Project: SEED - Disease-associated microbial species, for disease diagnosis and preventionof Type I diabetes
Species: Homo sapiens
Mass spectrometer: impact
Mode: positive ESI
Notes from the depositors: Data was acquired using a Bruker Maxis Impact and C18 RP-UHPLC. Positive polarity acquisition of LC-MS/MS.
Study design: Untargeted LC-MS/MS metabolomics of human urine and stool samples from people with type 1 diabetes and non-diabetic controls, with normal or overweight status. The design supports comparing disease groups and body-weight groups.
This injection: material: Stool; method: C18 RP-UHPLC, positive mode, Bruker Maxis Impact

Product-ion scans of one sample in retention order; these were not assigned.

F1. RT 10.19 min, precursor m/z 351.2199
DOMINANT (70-100%): 351.2205
MINOR (10-30%): 349.2021
TRACE (0-10%): 333.2109 / 80.9477 / 216.9275

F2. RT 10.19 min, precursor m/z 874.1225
DOMINANT (70-100%): 874.1221
TRACE (0-10%): 872.6160 / 621.4264 / 505.3434 / 563.3867 / 447.3000 / 679.4710 / 737.5162 / 389.2567 / 186.1271 / 117.0918 / 175.1348 / 99.0821 / 680.4769 / 157.1250 / 795.5629 / 853.5969 / 871.6189 / 845.0983 / 313.2043 / 157.1068 / 844.6006 / 854.6015 / 233.1772 / 331.2180 / 622.4373 / 244.1678 / 448.3040

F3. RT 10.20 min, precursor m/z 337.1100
DOMINANT (70-100%): 337.1102
MINOR (10-30%): 335.1855
TRACE (0-10%): 335.2238

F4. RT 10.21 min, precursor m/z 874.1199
DOMINANT (70-100%): 874.1210
TRACE (0-10%): 872.6107 / 505.3428 / 679.4710 / 447.2995 / 621.4276 / 563.3849 / 737.5142 / 175.1356 / 389.2570 / 117.0926 / 186.1268 / 795.5591 / 157.1225 / 622.4348 / 853.6037 / 244.1700 / 233.1780 / 99.0820 / 871.6366 / 680.4725 / 738.5177 / 331.2153 / 796.5640 / 506.3477 / 313.2021 / 215.1487 / 854.6022

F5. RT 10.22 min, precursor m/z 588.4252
DOMINANT (70-100%): 389.2576 / 505.3416 / 447.2992 / 563.3831
MAJOR (30-70%): 380.2518 / 409.2763 / 467.3159 / 438.2967 / 496.3389 / 117.0922 / 313.2048 / 331.2143 / 175.1340 / 371.2475 / 525.3582 / 390.2622
MINOR (10-30%): 467.8213 / 506.3480 / 233.1827 / 564.3964 / 186.1264 / 438.7932

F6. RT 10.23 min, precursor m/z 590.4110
DOMINANT (70-100%): 590.4107
TRACE (0-10%): 447.2995 / 505.3410 / 389.2582 / 563.3853 / 409.2722 / 380.2495 / 438.2956 / 313.2044 / 117.0919 / 467.3143 / 371.2451 / 496.3403 / 175.1345 / 448.3072 / 587.5551 / 331.2171 / 351.2283 / 506.3490 / 186.1267 / 409.7762 / 564.3922

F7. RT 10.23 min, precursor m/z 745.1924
DOMINANT (70-100%): 745.1926
TRACE (0-10%): 438.2979 / 467.3188 / 496.3391 / 409.2740 / 380.2543 / 737.5138 / 679.4721 / 525.3600 / 447.3004 / 389.2564 / 186.1269 / 117.0925 / 496.8407 / 438.7988 / 525.8633 / 467.8183 / 621.4318 / 409.7771 / 505.3419 / 175.1354 / 583.4070 / 554.3853 / 563.3848 / 554.8848 / 351.2315 / 342.2253 / 738.5206

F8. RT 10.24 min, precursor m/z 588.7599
DOMINANT (70-100%): 505.3447 / 447.2989 / 389.2573 / 563.3855
MAJOR (30-70%): 409.2740 / 175.1355 / 313.2048 / 467.3154 / 331.2146 / 438.2980 / 117.0929
MINOR (10-30%): 467.8194 / 448.3000 / 506.3463 / 380.2498 / 438.7971 / 496.3374 / 351.2300 / 564.3923 / 503.3269 / 186.1253 / 487.3313 / 445.2865 / 371.2454

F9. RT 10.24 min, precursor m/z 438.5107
DOMINANT (70-100%): 438.5105
TRACE (0-10%): 214.2530 / 270.3216

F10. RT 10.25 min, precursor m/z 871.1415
DOMINANT (70-100%): 505.3426 / 447.2989 / 621.4292 / 563.3846 / 679.4724 / 117.0925 / 175.1348 / 737.5129
MAJOR (30-70%): 389.2567 / 186.1261 / 795.5574 / 853.5992 / 233.1779 / 157.1246 / 157.1075 / 244.1700 / 738.5183 / 622.4328 / 680.4757
MINOR (10-30%): 564.3835 / 215.1494 / 506.3477 / 448.3015 / 99.0808 / 331.2132 / 115.0770 / 796.5643 / 291.2230

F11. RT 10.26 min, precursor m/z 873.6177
DOMINANT (70-100%): 873.6190
TRACE (0-10%): 563.3860 / 621.4259 / 447.2992 / 679.4716 / 505.3427 / 737.5138 / 186.1266 / 389.2565 / 117.0923 / 795.5571 / 175.1349 / 233.1783 / 853.6015 / 157.1048 / 680.4744 / 157.1243 / 99.0814 / 622.4324 / 215.1484 / 506.3465 / 448.3015 / 564.3888 / 738.5167 / 244.1690 / 331.2165 / 115.0769 / 871.1409

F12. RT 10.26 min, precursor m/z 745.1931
DOMINANT (70-100%): 745.1934
TRACE (0-10%): 438.2957 / 467.3175 / 496.3378 / 409.2739 / 737.5135 / 447.3015 / 380.2549 / 679.4744 / 554.3835 / 496.8410 / 525.3584 / 389.2563 / 621.4279 / 117.0926 / 467.8200 / 438.7979 / 563.3818 / 525.8629 / 409.7771 / 505.3405 / 554.8864 / 186.1276 / 371.2472 / 738.5208 / 583.4009 / 351.2328 / 313.2041

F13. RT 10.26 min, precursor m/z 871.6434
DOMINANT (70-100%): 563.3856 / 505.3426 / 447.3001 / 621.4271 / 679.4692
MAJOR (30-70%): 117.0920 / 737.5150 / 389.2569 / 795.5576 / 175.1358 / 186.1271 / 157.1239 / 853.5992 / 680.4736
MINOR (10-30%): 233.1782 / 99.0812 / 796.5630 / 564.3912 / 331.2160 / 157.1063 / 622.4340 / 738.5140 / 244.1698 / 506.3455 / 448.3016 / 115.0766 / 215.1486 / 313.2032

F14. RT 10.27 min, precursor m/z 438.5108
DOMINANT (70-100%): 438.5109
TRACE (0-10%): 436.2866 / 85.1032 / 436.3873

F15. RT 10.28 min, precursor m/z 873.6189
DOMINANT (70-100%): 873.6194
TRACE (0-10%): 505.3443 / 679.4711 / 621.4298 / 563.3862 / 447.3001 / 117.0922 / 737.5143 / 389.2582 / 186.1264 / 795.5547 / 175.1352 / 157.1246 / 853.5983 / 157.1052 / 680.4764 / 622.4314 / 738.5197 / 215.1499 / 233.1784 / 331.2143 / 564.3899 / 448.3020 / 506.3451 / 871.6448 / 99.0814 / 796.5585 / 313.2042

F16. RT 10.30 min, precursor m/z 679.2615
DOMINANT (70-100%): 365.1421 / 677.5209
MAJOR (30-70%): 337.1105
MINOR (10-30%): 366.1439 / 338.1116
TRACE (0-10%): 676.4901 / 590.4886 / 676.5361 / 391.2494 / 435.2872

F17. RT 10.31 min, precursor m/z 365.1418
DOMINANT (70-100%): 365.1412
MAJOR (30-70%): 90.9777
MINOR (10-30%): 158.9658
TRACE (0-10%): 226.9554 / 243.0991 / 363.2200 / 184.8918 / 363.1908 / 244.1096

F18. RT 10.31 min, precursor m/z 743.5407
DOMINANT (70-100%): 438.2964 / 467.3177 / 447.3003 / 409.2735 / 737.5132
MAJOR (30-70%): 496.3369 / 525.3600 / 554.3826 / 679.4727 / 621.4326 / 117.0931 / 380.2517 / 389.2559 / 563.3869 / 525.8633 / 467.8198 / 438.7955 / 496.8418 / 738.5169 / 175.1356 / 583.4031 / 612.4249 / 554.8837 / 505.3414 / 233.1790 / 186.1271 / 371.2482
MINOR (10-30%): 313.2028

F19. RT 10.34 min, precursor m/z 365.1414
DOMINANT (70-100%): 365.1421
MAJOR (30-70%): 90.9774
MINOR (10-30%): 158.9652 / 226.9551
TRACE (0-10%): 243.1043 / 105.0356 / 363.2217 / 363.3802

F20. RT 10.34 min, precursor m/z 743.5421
DOMINANT (70-100%): 467.3157 / 438.2958 / 447.3012 / 496.3371 / 737.5142 / 525.3594
MAJOR (30-70%): 409.2753 / 505.3416 / 380.2506 / 621.4285 / 679.4686 / 389.2583 / 438.7982 / 467.8186 / 554.3801 / 496.8373 / 117.0924 / 563.3845 / 525.8618 / 175.1346 / 409.7742 / 583.4022
MINOR (10-30%): 351.2317 / 738.5151 / 313.2027 / 680.4758 / 186.1263 / 157.1055

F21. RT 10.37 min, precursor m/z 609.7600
DOMINANT (70-100%): 609.7584
TRACE (0-10%): 590.0753 / 590.4092 / 607.5353 / 447.2972 / 590.7456 / 608.1747 / 117.0941 / 505.3435 / 467.3166 / 607.9239 / 438.2945 / 563.3870 / 389.2557 / 331.2132 / 270.9813 / 607.4973 / 607.4365 / 606.4630 / 226.9538 / 337.1070 / 591.0755 / 267.1609 / 496.8416 / 283.2687 / 351.2265

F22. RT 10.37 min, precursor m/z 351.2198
DOMINANT (70-100%): 351.2195
MINOR (10-30%): 333.2124 / 349.1943
TRACE (0-10%): 90.9787 / 217.0844

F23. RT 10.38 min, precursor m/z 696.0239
DOMINANT (70-100%): 226.9547
MAJOR (30-70%): 216.9260 / 173.1561 / 693.4775
MINOR (10-30%): 692.4836 / 417.2271 / 158.9647 / 694.5016 / 669.4851 / 692.9738 / 692.7280 / 119.0863 / 231.1948 / 218.9251 / 641.4460 / 692.2349 / 525.3599 / 415.2128 / 693.0541 / 377.2361 / 90.9757

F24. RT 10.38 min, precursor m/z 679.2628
DOMINANT (70-100%): 365.1418
MAJOR (30-70%): 677.5170 / 337.1093
MINOR (10-30%): 366.1447
TRACE (0-10%): 338.1134 / 676.4909 / 226.9545

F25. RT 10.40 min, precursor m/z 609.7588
DOMINANT (70-100%): 609.7571
TRACE (0-10%): 505.3429 / 447.2972 / 389.2560 / 563.3826 / 380.2534 / 467.3127 / 438.2940 / 409.2747 / 590.0746 / 590.4081 / 496.3400 / 117.0927 / 607.5323 / 467.8149 / 331.2137 / 438.7982 / 351.2328 / 607.9183 / 371.2477 / 409.7773 / 175.1349 / 186.1263 / 564.3838

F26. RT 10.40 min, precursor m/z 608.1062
DOMINANT (70-100%): 447.3013 / 389.2579
MAJOR (30-70%): 438.2990 / 563.3829 / 467.3148 / 505.3432 / 605.4541 / 409.2769 / 117.0928 / 226.9536 / 380.2506 / 496.3394 / 233.1792 / 409.7721 / 448.3036 / 331.2118 / 158.9657 / 390.2614
MINOR (10-30%): 564.3878 / 175.1349 / 351.2306 / 265.9652

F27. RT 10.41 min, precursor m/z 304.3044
DOMINANT (70-100%): 304.3047
MINOR (10-30%): 80.0510
TRACE (0-10%): 80.9503

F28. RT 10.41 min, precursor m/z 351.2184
DOMINANT (70-100%): 351.2190
MINOR (10-30%): 349.1986
TRACE (0-10%): 333.2053 / 90.9768 / 80.9496

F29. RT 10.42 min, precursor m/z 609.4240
DOMINANT (70-100%): 609.4237
TRACE (0-10%): 447.3007 / 389.2567 / 505.3405 / 563.3863 / 409.2737 / 438.2945 / 467.3165 / 117.0920 / 380.2534 / 496.3372 / 525.3578 / 175.1347 / 371.2456 / 607.5325 / 351.2333 / 467.8198 / 448.3046 / 438.7994 / 429.2898 / 409.7766 / 313.2054 / 186.1252 / 506.3412 / 564.3890

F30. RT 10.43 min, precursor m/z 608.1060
DOMINANT (70-100%): 447.2995 / 389.2582 / 505.3427
MAJOR (30-70%): 409.2750 / 467.3188 / 563.3878 / 438.2941 / 496.3394 / 380.2532 / 313.2029 / 186.1275 / 605.4603
MINOR (10-30%): 331.2143 / 438.8000 / 175.1357 / 409.7745 / 117.0931 / 351.2276 / 496.8415 / 233.1774 / 390.2621 / 564.3900 / 467.8225 / 371.2500 / 506.3453 / 554.8807 / 380.7505 / 525.3586

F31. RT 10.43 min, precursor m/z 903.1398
DOMINANT (70-100%): 903.1424
TRACE (0-10%): 901.6351 / 447.3002 / 505.3411 / 621.4313 / 679.4694 / 737.5167 / 117.0925 / 563.3854 / 186.1258 / 175.1358 / 795.5586 / 389.2555 / 853.5981 / 157.1234 / 244.1706 / 564.3860 / 157.1075 / 680.4667 / 873.6170 / 99.0819 / 233.1786 / 738.5205 / 506.3462 / 448.3030 / 900.6552 / 796.5663 / 273.1905

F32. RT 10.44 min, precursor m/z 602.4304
DOMINANT (70-100%): 315.1620
MAJOR (30-70%): 599.4318 / 447.2992 / 380.2521 / 409.2722 / 599.7443 / 505.3426 / 438.2938 / 563.3812 / 600.4442 / 467.3172 / 389.2574
MINOR (10-30%): 117.0932 / 343.2274 / 371.2437 / 448.2982 / 351.2290 / 331.2106 / 496.3350 / 467.8116 / 600.0797 / 226.9546 / 438.7995 / 316.1650 / 313.2005 / 158.9668 / 409.7752 / 487.3340

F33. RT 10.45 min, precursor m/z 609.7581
DOMINANT (70-100%): 609.7581
TRACE (0-10%): 447.2973 / 389.2567 / 505.3423 / 563.3864 / 438.2959 / 467.3157 / 409.2720 / 117.0927 / 380.2523 / 496.3381 / 313.2043 / 331.2139 / 175.1359 / 351.2301 / 467.8192 / 409.7743 / 525.3606 / 448.3015 / 564.3887 / 438.7967 / 371.2465 / 496.8427

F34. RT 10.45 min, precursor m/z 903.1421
DOMINANT (70-100%): 903.1419
TRACE (0-10%): 901.6320 / 563.3848 / 621.4286 / 737.5124 / 505.3420 / 679.4702 / 447.2993 / 186.1269 / 389.2598 / 795.5568 / 175.1352 / 117.0923 / 157.1240 / 157.1064 / 853.6041 / 622.4324 / 233.1785 / 738.5167 / 900.6589 / 215.1491 / 564.3898 / 99.0814 / 331.2156 / 901.1590 / 206.1440 / 244.1702 / 680.4733

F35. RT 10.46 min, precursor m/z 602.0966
DOMINANT (70-100%): 315.1597 / 599.4309
MAJOR (30-70%): 389.2568 / 600.4391 / 599.7388 / 467.3181
MINOR (10-30%): 380.2515 / 447.3004 / 343.2262 / 409.2731 / 438.2934 / 505.3418 / 117.0920 / 316.1663 / 313.2029 / 226.9539 / 175.1334 / 563.3849 / 600.0744 / 319.1920 / 371.2484 / 380.7559 / 438.7987 / 409.7772 / 331.2141 / 496.3327 / 467.8215 / 233.1786

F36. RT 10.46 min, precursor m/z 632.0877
DOMINANT (70-100%): 609.7582 / 609.4243
MAJOR (30-70%): 610.0913
MINOR (10-30%): 610.4280 / 226.9558
TRACE (0-10%): 610.7616 / 629.4756 / 158.9659 / 317.1775 / 630.4852

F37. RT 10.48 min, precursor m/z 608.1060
DOMINANT (70-100%): 447.2998 / 505.3403 / 563.3850 / 389.2562
MAJOR (30-70%): 409.2741 / 438.2953 / 467.3169 / 331.2154 / 496.3362 / 380.2522 / 313.2052
MINOR (10-30%): 117.0928 / 351.2310 / 409.7717 / 175.1362 / 525.3603 / 186.1265 / 564.3889 / 467.8173 / 438.7983 / 448.3006 / 371.2478 / 506.3459 / 390.2609 / 496.8407 / 157.1071 / 554.3821 / 525.8611

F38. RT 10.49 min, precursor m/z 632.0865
DOMINANT (70-100%): 609.7593 / 609.4226
MAJOR (30-70%): 610.0922
MINOR (10-30%): 317.1777 / 629.4848 / 610.4295 / 226.9550 / 630.4795 / 610.7609
TRACE (0-10%): 158.9661 / 628.7729 / 319.1887 / 318.1776

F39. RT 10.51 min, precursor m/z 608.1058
DOMINANT (70-100%): 447.3003 / 389.2557 / 505.3431
MAJOR (30-70%): 563.3857 / 409.2740 / 438.2950 / 467.3146 / 380.2519 / 331.2130 / 117.0923 / 496.3372
MINOR (10-30%): 371.2446 / 313.2052 / 351.2297 / 175.1351 / 564.3885 / 506.3467 / 409.7737 / 157.1064 / 186.1263 / 467.8176 / 448.3034 / 380.7533 / 438.7965 / 390.2580 / 525.3591 / 605.5100 / 233.1811

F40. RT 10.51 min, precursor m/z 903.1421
DOMINANT (70-100%): 903.1411
TRACE (0-10%): 505.3426 / 447.3003 / 679.4718 / 621.4283 / 389.2566 / 563.3835 / 737.5143 / 186.1267 / 117.0924 / 795.5566 / 175.1357 / 901.6384 / 853.6006 / 157.1045 / 680.4711 / 900.6565 / 99.0807 / 215.1478 / 157.1242 / 738.5169 / 796.5577 / 622.4335 / 233.1787 / 564.3901 / 448.3030 / 506.3430 / 244.1702

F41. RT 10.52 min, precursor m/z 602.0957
DOMINANT (70-100%): 447.2984 / 389.2573 / 409.2724 / 505.3425 / 438.2969
MAJOR (30-70%): 315.1605 / 319.1922 / 467.3167 / 599.4151 / 380.2519 / 117.0916 / 563.3837 / 351.2308 / 343.2274 / 496.3386 / 380.7534 / 313.2037 / 438.7955 / 599.7419 / 371.2457 / 409.7753 / 331.2121 / 175.1349 / 157.1057 / 600.4395
MINOR (10-30%): 448.3059 / 467.8157 / 158.9678

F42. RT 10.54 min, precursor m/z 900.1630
DOMINANT (70-100%): 679.4724 / 621.4283 / 505.3431 / 737.5140 / 117.0920 / 563.3847 / 447.2974 / 186.1268
MAJOR (30-70%): 795.5573 / 389.2575 / 175.1346 / 233.1785 / 853.6000 / 157.1250 / 738.5137 / 564.3906 / 622.4290 / 157.1065 / 99.0808
MINOR (10-30%): 680.4758 / 331.2151 / 796.5592 / 244.1688 / 506.3456 / 215.1488 / 273.1905 / 313.1992 / 115.0785

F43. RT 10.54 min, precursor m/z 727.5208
DOMINANT (70-100%): 727.5214
TRACE (0-10%): 725.5103 / 724.5137 / 173.1556 / 724.2575 / 725.5944 / 417.2378 / 226.9544 / 115.1127 / 216.9258 / 725.8449 / 724.6105 / 724.7657 / 261.1489 / 117.0936 / 415.2047 / 218.9262 / 418.2328 / 429.2883 / 371.2463 / 724.8163 / 289.2344 / 708.4734 / 710.4747

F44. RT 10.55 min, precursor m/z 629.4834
DOMINANT (70-100%): 317.1771 / 609.7583 / 609.4229
MAJOR (30-70%): 629.4820
MINOR (10-30%): 610.0903 / 318.1787 / 627.4667
TRACE (0-10%): 610.4221 / 626.5135 / 315.1636

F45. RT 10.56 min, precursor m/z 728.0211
DOMINANT (70-100%): 728.0207
TRACE (0-10%): 417.2299 / 725.5911 / 725.5209 / 724.5242 / 726.5167 / 173.1543 / 226.9527 / 115.1130 / 725.8589 / 724.5820 / 185.1377 / 724.7657 / 725.0187 / 117.0936 / 429.2888 / 415.2101 / 216.9261 / 445.2604 / 725.1646 / 726.1786 / 445.3045 / 158.9645 / 175.1386 / 231.1929 / 697.4747 / 659.4951 / 571.4372

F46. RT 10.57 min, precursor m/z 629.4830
DOMINANT (70-100%): 317.1767
MAJOR (30-70%): 629.4813 / 609.4246 / 609.7565
MINOR (10-30%): 318.1799 / 610.0911
TRACE (0-10%): 610.4227 / 627.4698 / 315.1596

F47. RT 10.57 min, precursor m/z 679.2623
DOMINANT (70-100%): 365.1405
MAJOR (30-70%): 337.1103
MINOR (10-30%): 366.1440
TRACE (0-10%): 338.1110 / 677.5430 / 676.5223

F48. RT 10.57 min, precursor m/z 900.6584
DOMINANT (70-100%): 737.5156 / 563.3828 / 447.2986 / 679.4713 / 505.3459 / 621.4278 / 795.5558
MAJOR (30-70%): 175.1353 / 389.2578 / 117.0921 / 186.1265 / 233.1771 / 853.5988 / 157.1235 / 622.4390 / 157.1064 / 99.0814
MINOR (10-30%): 564.3900 / 796.5629 / 680.4705 / 738.5221 / 900.6651 / 854.5995 / 215.1478 / 331.2165 / 448.3001 / 273.1925 / 115.0764

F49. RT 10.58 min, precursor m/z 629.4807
DOMINANT (70-100%): 317.1767
MAJOR (30-70%): 629.4797
MINOR (10-30%): 609.7593 / 318.1785 / 609.4222 / 610.0926
TRACE (0-10%): 610.4268

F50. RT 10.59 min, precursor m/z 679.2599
DOMINANT (70-100%): 365.1412
MAJOR (30-70%): 337.1090
MINOR (10-30%): 366.1455 / 338.1123
TRACE (0-10%): 677.5076 / 677.4600

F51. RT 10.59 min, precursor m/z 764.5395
DOMINANT (70-100%): 764.5392
MAJOR (30-70%): 745.1910 / 744.8595
MINOR (10-30%): 745.5286 / 745.8531 / 727.5176
TRACE (0-10%): 728.0195 / 746.1935 / 761.5571 / 226.9539 / 438.2908 / 496.3401 / 762.5452 / 728.5251 / 389.2567 / 554.3781 / 216.9245 / 496.8413 / 409.2805 / 467.3168 / 745.0880 / 525.3665 / 525.8564 / 679.4678 / 117.0928 / 447.2985 / 737.5163 / 380.7566
